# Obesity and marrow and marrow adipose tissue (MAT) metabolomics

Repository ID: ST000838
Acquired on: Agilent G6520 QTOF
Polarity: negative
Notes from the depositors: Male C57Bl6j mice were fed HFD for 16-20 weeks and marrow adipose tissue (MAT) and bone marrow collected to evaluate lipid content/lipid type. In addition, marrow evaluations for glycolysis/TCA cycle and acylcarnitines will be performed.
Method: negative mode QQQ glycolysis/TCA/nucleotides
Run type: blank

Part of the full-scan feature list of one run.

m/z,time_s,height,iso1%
197.809,1527,2.6e3,-
195.812,1527,2.0e3,-
162.840,1528,4.5e3,-
59.014,1528,2.0e3,-
164.837,1528,1.6e3,-
199.805,1528,1.6e3,-
160.843,1529,4.5e3,-
248.974,1529,3.4e3,-
172.832,1529,1.5e3,-
283.266,1532,3.2e3,21
197.809,1542,2.5e3,-
59.015,1543,1.5e3,-
160.843,1549,3.7e3,-
160.843,1556,3.9e3,-
162.840,1556,3.1e3,-
197.809,1556,2.5e3,-
248.974,1557,3.2e3,-
258.922,1557,2.7e3,-
195.811,1557,1.7e3,-
283.266,1560,3.0e3,26
248.974,1572,2.4e3,-
59.014,1572,2.0e3,-
248.974,1581,2.6e3,-
283.266,1583,3.3e3,-
162.840,1590,2.3e3,-
160.842,1596,1.7e3,-
59.015,1597,3.2e3,-
249.033,1604,1.5e3,-
59.015,1610,4.1e3,-
330.921,1617,1.3e3,-
59.014,1621,3.0e3,-
162.839,1621,1.4e3,-
154.948,1624,5.7e3,-
330.980,1624,1.8e3,-
380.978,1625,3.5e3,-
444.975,1625,1.5e3,-
430.976,1626,1.8e3,-
461.271,1627,7.0e3,-
407.282,1627,3.6e3,-
339.035,1627,1.3e3,-
